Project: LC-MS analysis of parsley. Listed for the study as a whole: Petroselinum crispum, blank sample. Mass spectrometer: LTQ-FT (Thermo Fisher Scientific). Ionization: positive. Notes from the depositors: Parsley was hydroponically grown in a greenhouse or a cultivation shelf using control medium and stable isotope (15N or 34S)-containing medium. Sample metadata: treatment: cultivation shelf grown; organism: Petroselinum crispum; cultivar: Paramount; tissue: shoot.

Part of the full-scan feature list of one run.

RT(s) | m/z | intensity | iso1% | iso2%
784 | 1122.360 | 5.2e4 | - | -
784 | 1118.391 | 5.1e4 | - | -
785 | 525.121 | 1.2e5 | - | -
785 | 490.176 | 1.0e5 | 24 | -
785 | 1029.290 | 5.4e4 | - | -
785 | 1029.361 | 4.4e4 | - | -
787 | 614.285 | 1.2e5 | - | -
787 | 1120.612 | 7.7e4 | - | -
787 | 502.600 | 6.6e4 | - | -
787 | 394.905 | 4.8e4 | - | -
787 | 504.192 | 4.0e4 | - | -
787 | 1348.918 | 3.9e4 | - | -
789 | 691.092 | 8.6e4 | - | -
789 | 1047.302 | 7.7e4 | - | -
789 | 789.803 | 5.5e4 | - | -
789 | 1125.871 | 5.0e4 | - | -
789 | 1209.352 | 4.0e4 | 53 | -
789 | 1206.434 | 3.7e4 | - | -
791 | 522.203 | 9.7e4 | 22 | -
791 | 684.256 | 4.7e4 | - | -
791 | 252.144 | 4.6e4 | - | -
791 | 1217.390 | 4.3e4 | 96 | -
793 | 885.248 | 1.2e5 | - | -
793 | 594.260 | 9.2e4 | 20 | -
795 | 552.883 | 6.8e4 | - | -
795 | 723.170 | 5.9e4 | 27 | -
795 | 1386.498 | 4.6e4 | 61 | -
795 | 1218.392 | 3.8e4 | - | -
797 | 1227.364 | 8.5e4 | 51 | 16
797 | 738.151 | 5.5e4 | - | -
797 | 883.258 | 5.0e4 | 86 | -
797 | 712.199 | 4.7e4 | 57 | -
797 | 614.333 | 4.4e4 | - | -
797 | 552.901 | 4.3e4 | - | -
797 | 1225.374 | 3.8e4 | 74 | -
799 | 783.216 | 9.5e4 | 32 | -
799 | 1054.317 | 4.0e4 | 92 | -
803 | 193.070 | 4.3e4 | - | -
805 | 193.070 | 6.5e4 | - | -
805 | 588.098 | 4.7e4 | 15 | -
805 | 614.293 | 4.4e4 | - | -
805 | 691.076 | 4.4e4 | - | -
808 | 385.134 | 1.4e5 | 11 | -
808 | 630.108 | 7.8e4 | 22 | -
808 | 691.091 | 4.6e4 | - | -
814 | 614.322 | 5.7e4 | - | -
814 | 552.892 | 4.8e4 | - | -
814 | 691.111 | 4.8e4 | - | -
816 | 605.132 | 4.3e4 | - | -
816 | 381.073 | 3.9e4 | - | -
822 | 487.069 | 1.4e5 | 16 | 9
824 | 580.154 | 4.1e4 | - | -
824 | 691.075 | 3.7e4 | - | -
826 | 691.083 | 5.5e4 | - | -
827 | 473.090 | 6.3e4 | - | -
827 | 649.158 | 3.9e4 | 30 | -
829 | 591.153 | 1.3e5 | 19 | -
830 | 459.111 | 1.4e5 | - | -
830 | 885.248 | 1.1e5 | - | -
830 | 864.319 | 7.5e4 | - | -
830 | 256.081 | 7.3e4 | - | -
830 | 753.206 | 7.0e4 | - | -
830 | 193.070 | 6.6e4 | - | -
830 | 475.074 | 5.7e4 | - | -
830 | 385.134 | 5.3e4 | - | -
832 | 522.203 | 1.4e5 | 17 | -
832 | 193.071 | 8.3e4 | - | -
832 | 643.148 | 6.0e4 | - | -
834 | 337.089 | 1.3e5 | - | -
834 | 683.143 | 1.2e5 | 29 | 29
834 | 624.234 | 6.2e4 | - | -
834 | 662.214 | 5.8e4 | - | -
834 | 316.160 | 4.1e4 | - | -
834 | 332.561 | 4.0e4 | - | -
834 | 641.250 | 3.8e4 | - | -
836 | 614.317 | 1.3e5 | - | -
836 | 691.104 | 1.2e5 | - | -
836 | 552.887 | 1.1e5 | - | -
836 | 299.134 | 1.0e5 | - | -
836 | 502.625 | 8.5e4 | - | -
836 | 638.213 | 8.2e4 | - | -
836 | 789.829 | 7.5e4 | - | -
836 | 177.039 | 6.9e4 | - | -
836 | 674.484 | 5.5e4 | - | -
836 | 637.218 | 5.1e4 | - | -
836 | 671.964 | 4.9e4 | - | -
836 | 812.260 | 4.2e4 | - | -
836 | 645.187 | 3.9e4 | - | -
837 | 843.097 | 1.4e5 | - | -
837 | 519.212 | 1.4e5 | 26 | -
837 | 614.740 | 1.3e5 | - | -
837 | 914.292 | 1.2e5 | - | -
837 | 516.974 | 1.2e5 | - | -
837 | 612.647 | 1.1e5 | - | -
837 | 562.073 | 1.1e5 | - | -
837 | 1122.359 | 9.8e4 | - | -
837 | 747.089 | 9.5e4 | - | -
837 | 677.022 | 9.4e4 | - | -
837 | 518.464 | 8.7e4 | - | -
837 | 482.107 | 8.3e4 | - | -
837 | 846.071 | 7.4e4 | - | -
837 | 613.692 | 7.4e4 | - | -
837 | 839.164 | 7.0e4 | - | -
837 | 482.102 | 7.0e4 | - | -
837 | 563.835 | 6.6e4 | - | -
837 | 177.039 | 6.4e4 | - | -
837 | 483.072 | 5.9e4 | - | -
837 | 481.779 | 5.8e4 | - | -
837 | 518.090 | 5.7e4 | - | -
837 | 519.587 | 5.7e4 | 55 | -
837 | 615.793 | 5.4e4 | - | -
837 | 966.121 | 5.3e4 | - | -
837 | 480.492 | 5.0e4 | - | -
837 | 368.596 | 4.5e4 | - | -
837 | 460.742 | 4.3e4 | - | -
837 | 394.922 | 4.2e4 | - | -
837 | 751.772 | 4.1e4 | - | -
837 | 520.339 | 4.1e4 | - | -
837 | 963.533 | 4.1e4 | - | -
837 | 560.759 | 4.0e4 | - | -
837 | 460.734 | 4.0e4 | - | -
837 | 738.264 | 3.9e4 | - | -
837 | 562.512 | 3.9e4 | - | -
837 | 425.301 | 3.9e4 | - | -
839 | 962.245 | 1.4e5 | - | -
839 | 630.181 | 1.4e5 | - | -
839 | 574.155 | 1.3e5 | - | -
839 | 1120.612 | 1.3e5 | - | -
839 | 967.420 | 1.3e5 | - | -
839 | 750.205 | 1.2e5 | - | -
839 | 959.678 | 1.2e5 | - | -
839 | 1124.113 | 1.1e5 | - | -
839 | 339.092 | 1.1e5 | - | -
839 | 561.196 | 1.1e5 | - | -
839 | 502.635 | 1.1e5 | - | -
839 | 1127.636 | 1.0e5 | - | -
839 | 560.322 | 1.0e5 | - | -
839 | 675.751 | 9.4e4 | - | -
839 | 673.222 | 9.3e4 | - | -
839 | 748.643 | 9.2e4 | - | -
839 | 481.134 | 9.2e4 | - | -
839 | 307.083 | 8.6e4 | - | -
839 | 613.159 | 8.4e4 | - | -
839 | 518.838 | 8.2e4 | - | -
839 | 847.067 | 7.8e4 | - | -
839 | 394.927 | 7.6e4 | - | -
839 | 1125.871 | 7.5e4 | - | -
839 | 610.567 | 7.0e4 | - | -
839 | 483.722 | 6.2e4 | - | -
839 | 1353.996 | 6.1e4 | - | -
839 | 1348.918 | 6.1e4 | - | -
839 | 750.187 | 5.9e4 | - | -
839 | 1343.880 | 5.8e4 | - | -
839 | 398.201 | 5.7e4 | - | -
839 | 309.090 | 5.6e4 | 30 | -
839 | 520.715 | 5.5e4 | - | -
839 | 479.851 | 5.4e4 | - | -
839 | 845.078 | 5.4e4 | - | -
839 | 456.171 | 5.2e4 | - | -
839 | 450.506 | 5.0e4 | - | -
839 | 614.340 | 5.0e4 | - | -
839 | 338.144 | 5.0e4 | - | -
839 | 564.719 | 4.7e4 | - | -
839 | 552.909 | 4.6e4 | - | -
839 | 394.933 | 4.5e4 | - | -
839 | 840.144 | 4.4e4 | - | -
839 | 516.232 | 4.4e4 | - | -
839 | 1129.406 | 4.2e4 | - | -
839 | 416.212 | 3.9e4 | - | -
839 | 502.645 | 3.9e4 | - | -
839 | 559.451 | 3.8e4 | - | -
839 | 480.171 | 3.8e4 | - | -
839 | 841.127 | 3.7e4 | - | -
839 | 561.634 | 3.7e4 | - | -
839 | 480.813 | 3.7e4 | - | -
841 | 552.878 | 1.3e5 | - | -
841 | 691.094 | 1.2e5 | - | -
841 | 386.202 | 1.1e5 | - | -
841 | 502.213 | 1.0e5 | - | -
841 | 502.618 | 8.3e4 | - | -
841 | 789.817 | 7.8e4 | - | -
841 | 390.139 | 7.6e4 | - | -
841 | 546.196 | 7.2e4 | - | -
841 | 488.233 | 7.0e4 | - | -
841 | 414.197 | 6.1e4 | - | -
841 | 394.916 | 5.4e4 | - | -
841 | 368.590 | 5.0e4 | - | -
841 | 425.294 | 4.0e4 | - | -
841 | 335.073 | 3.9e4 | - | -
842 | 356.191 | 5.3e4 | - | -
842 | 477.218 | 4.3e4 | - | -
844 | 307.079 | 7.3e4 | - | -
844 | 460.202 | 4.5e4 | - | -
846 | 423.090 | 7.4e4 | 21 | -
846 | 789.797 | 3.9e4 | - | -
848 | 242.989 | 5.2e4 | - | -
848 | 751.226 | 3.7e4 | - | -
850 | 614.295 | 8.2e4 | - | -
850 | 552.865 | 7.2e4 | - | -
850 | 691.080 | 6.8e4 | - | -
850 | 502.610 | 4.6e4 | - | -
850 | 741.301 | 4.1e4 | - | -
850 | 789.808 | 4.0e4 | - | -
851 | 322.113 | 5.7e4 | - | -
851 | 512.118 | 4.3e4 | 16 | -
853 | 237.060 | 5.6e4 | 13 | -
853 | 575.181 | 4.9e4 | 26 | -
853 | 592.208 | 4.7e4 | 24 | -
857 | 237.060 | 1.2e5 | 6 | -
857 | 691.090 | 4.6e4 | - | -
857 | 222.061 | 3.7e4 | - | -
861 | 564.176 | 6.3e4 | 20 | -
862 | 586.109 | 5.8e4 | - | -
872 | 552.857 | 3.7e4 | - | -
872 | 691.071 | 3.7e4 | - | -
874 | 247.056 | 3.8e4 | - | -
875 | 552.895 | 4.5e4 | - | -
875 | 605.138 | 4.3e4 | - | -
875 | 691.114 | 4.0e4 | - | -
877 | 247.058 | 1.4e5 | 7 | 7
877 | 455.152 | 5.5e4 | 22 | 11
877 | 511.167 | 4.0e4 | 34 | -
877 | 388.181 | 3.7e4 | - | -
879 | 723.195 | 5.7e4 | 31 | -
881 | 548.203 | 1.2e5 | 51 | -
883 | 360.150 | 1.1e5 | 12 | -
883 | 444.156 | 8.6e4 | 28 | -
883 | 614.283 | 5.7e4 | - | -
883 | 579.249 | 5.0e4 | 17 | -
883 | 552.855 | 4.7e4 | - | -
885 | 247.057 | 9.5e4 | 10 | -
885 | 230.989 | 8.5e4 | - | -
885 | 701.153 | 4.8e4 | 31 | -
887 | 573.106 | 1.4e5 | 24 | -
887 | 552.876 | 6.2e4 | - | -
887 | 691.090 | 5.8e4 | - | -
887 | 589.070 | 5.5e4 | 22 | -
887 | 226.128 | 4.0e4 | - | -
889 | 601.137 | 8.6e4 | 18 | 10
891 | 614.318 | 5.1e4 | - | -
891 | 552.177 | 4.8e4 | - | -
891 | 210.060 | 4.2e4 | - | -
891 | 691.104 | 4.2e4 | - | -
893 | 614.305 | 6.7e4 | - | -
893 | 210.060 | 6.0e4 | - | -
893 | 325.113 | 3.8e4 | - | -
895 | 502.616 | 4.2e4 | - | -
897 | 552.861 | 4.5e4 | - | -
899 | 409.019 | 6.7e4 | 17 | -
899 | 646.067 | 5.4e4 | - | -
899 | 437.973 | 4.3e4 | - | -
901 | 516.116 | 3.9e4 | 36 | -
902 | 614.294 | 7.1e4 | - | -
902 | 552.865 | 5.9e4 | - | -
902 | 524.102 | 4.3e4 | 56 | -
902 | 502.607 | 3.9e4 | - | -
904 | 855.170 | 1.0e5 | 36 | 12
904 | 438.980 | 4.9e4 | - | -
906 | 210.061 | 1.1e5 | - | -
906 | 418.155 | 7.6e4 | 22 | -
906 | 614.270 | 5.9e4 | - | -
906 | 552.842 | 5.4e4 | - | -
906 | 732.197 | 5.1e4 | 55 | -
906 | 620.163 | 4.9e4 | 56 | -
908 | 614.283 | 7.6e4 | - | -
908 | 552.856 | 7.0e4 | - | -
908 | 691.065 | 6.5e4 | - | -
908 | 502.597 | 4.6e4 | - | -
908 | 789.785 | 3.9e4 | - | -
908 | 1122.359 | 3.8e4 | - | -
911 | 617.114 | 1.1e5 | - | -
911 | 648.078 | 3.9e4 | 34 | -
915 | 439.085 | 9.1e4 | 18 | -
915 | 436.122 | 4.0e4 | 44 | -
919 | 455.048 | 1.3e5 | 13 | 7
921 | 360.150 | 1.1e5 | 12 | -
923 | 209.101 | 6.1e4 | - | -
923 | 325.113 | 4.5e4 | - | -
925 | 226.128 | 7.5e4 | 13 | -
927 | 247.058 | 1.3e5 | 9 | 7
929 | 371.155 | 9.4e4 | 18 | -
930 | 552.869 | 4.9e4 | - | -
934 | 209.102 | 8.6e4 | 11 | -
934 | 614.318 | 5.9e4 | - | -
934 | 552.888 | 5.2e4 | - | -
934 | 511.166 | 4.3e4 | - | -
934 | 226.127 | 3.9e4 | - | -
936 | 455.152 | 8.1e4 | - | -
936 | 614.329 | 6.0e4 | - | -
936 | 552.897 | 5.2e4 | - | -
939 | 209.102 | 9.2e4 | 8 | -
939 | 226.128 | 7.0e4 | - | -
939 | 691.095 | 5.1e4 | - | -
939 | 552.879 | 4.9e4 | - | -
944 | 340.109 | 7.3e4 | 23 | -
944 | 511.167 | 4.7e4 | 54 | -
946 | 540.217 | 5.8e4 | 17 | -
946 | 444.658 | 5.6e4 | - | -
948 | 614.323 | 4.6e4 | - | -
948 | 691.110 | 3.8e4 | - | -
948 | 552.892 | 3.7e4 | - | -
952 | 340.109 | 6.4e4 | 28 | -
957 | 360.150 | 6.0e4 | - | -
959 | 614.279 | 4.5e4 | - | -
959 | 552.853 | 4.1e4 | - | -
961 | 247.057 | 1.1e5 | - | -
963 | 605.137 | 7.5e4 | - | -
969 | 247.058 | 1.1e5 | 13 | 8
971 | 691.086 | 4.1e4 | - | -
977 | 739.158 | 4.2e4 | 26 | -
987 | 501.103 | 5.2e4 | 20 | -
991 | 397.042 | 4.4e4 | 15 | -
995 | 531.064 | 4.2e4 | 19 | -
1092 | 522.218 | 1.3e5 | 25 | -
1098 | 698.307 | 7.4e4 | - | -
1111 | 719.237 | 1.2e5 | 30 | 6
1142 | 470.223 | 6.0e4 | 23 | 4
1217 | 606.217 | 1.2e5 | - | -
1217 | 914.292 | 1.2e5 | - | -
1217 | 348.070 | 1.1e5 | - | -
1217 | 607.208 | 7.1e4 | - | -
1217 | 650.207 | 5.5e4 | - | -
1217 | 552.859 | 5.3e4 | - | -
1218 | 614.296 | 9.1e4 | - | -
1218 | 621.187 | 8.8e4 | 27 | -
1218 | 552.867 | 8.3e4 | - | -
1218 | 691.081 | 7.5e4 | - | -
1218 | 964.826 | 6.8e4 | - | -
1218 | 962.245 | 6.5e4 | - | -
1218 | 517.718 | 6.5e4 | - | -
1218 | 562.952 | 6.4e4 | - | -
1218 | 750.205 | 6.2e4 | - | -
1218 | 519.212 | 6.1e4 | 25 | -
1218 | 502.608 | 5.9e4 | - | -
1218 | 1120.611 | 5.7e4 | - | -
1218 | 967.420 | 5.6e4 | - | -
1218 | 614.741 | 5.4e4 | - | -
1218 | 516.974 | 5.3e4 | - | -
1218 | 959.678 | 5.1e4 | - | -
1218 | 1124.112 | 5.0e4 | - | -
1218 | 561.196 | 4.9e4 | - | -
1218 | 560.322 | 4.7e4 | - | -
1218 | 562.073 | 4.7e4 | - | -
1218 | 1127.636 | 4.6e4 | - | -
1218 | 677.022 | 4.5e4 | - | -
1218 | 789.802 | 4.4e4 | - | -
1218 | 673.221 | 4.3e4 | - | -
1218 | 1122.359 | 4.2e4 | - | -
1218 | 748.644 | 4.1e4 | - | -
1218 | 747.089 | 4.1e4 | - | -
1218 | 481.134 | 4.1e4 | - | -
1218 | 675.751 | 4.0e4 | - | -
1218 | 750.187 | 3.9e4 | - | -
1218 | 1125.871 | 3.7e4 | - | -
1218 | 1382.103 | 3.7e4 | - | -
1218 | 546.196 | 3.7e4 | - | -
1220 | 604.202 | 1.4e5 | 22 | -
1220 | 512.118 | 7.6e4 | - | -
1222 | 614.320 | 4.4e4 | - | -
1222 | 314.144 | 4.3e4 | - | -
1222 | 437.972 | 4.2e4 | - | -
1222 | 691.101 | 4.0e4 | - | -
1222 | 647.075 | 4.0e4 | - | -
1222 | 438.980 | 3.9e4 | - | -
1222 | 552.882 | 3.8e4 | - | -
1224 | 614.310 | 4.2e4 | - | -
1224 | 552.875 | 3.9e4 | - | -
1226 | 550.197 | 5.9e4 | 20 | -
1228 | 571.127 | 5.3e4 | 27 | -
1238 | 472.239 | 7.0e4 | - | -
1254 | 307.083 | 7.3e4 | 20 | -
1254 | 613.159 | 4.7e4 | 25 | -
1270 | 691.071 | 3.8e4 | - | -
1274 | 402.160 | 1.0e5 | 17 | -
1274 | 226.128 | 8.5e4 | 7 | -
1274 | 209.102 | 6.0e4 | - | -
1274 | 423.090 | 5.6e4 | - | -
1276 | 742.297 | 6.1e4 | 28 | -
1276 | 552.873 | 5.7e4 | - | -
1276 | 691.089 | 5.7e4 | - | -
1276 | 614.224 | 4.7e4 | 49 | -
1278 | 226.127 | 5.6e4 | 19 | -
1278 | 593.229 | 4.0e4 | 35 | -
1278 | 877.727 | 3.9e4 | - | -
1280 | 436.170 | 6.1e4 | - | -
1280 | 808.028 | 5.1e4 | - | -
1280 | 637.772 | 4.7e4 | - | -
1282 | 614.299 | 6.7e4 | - | -
1282 | 691.081 | 5.7e4 | - | -
1282 | 549.239 | 4.8e4 | 24 | -
1282 | 1120.612 | 4.4e4 | - | -
1282 | 612.647 | 4.4e4 | - | -
1282 | 502.610 | 3.9e4 | - | -
1282 | 548.191 | 3.8e4 | - | -
1284 | 540.217 | 1.2e5 | 16 | -
1284 | 552.858 | 6.4e4 | - | -
1284 | 455.152 | 6.3e4 | 19 | -
1284 | 533.725 | 5.6e4 | 38 | -
1284 | 843.097 | 5.6e4 | - | -
1284 | 552.866 | 5.5e4 | - | -
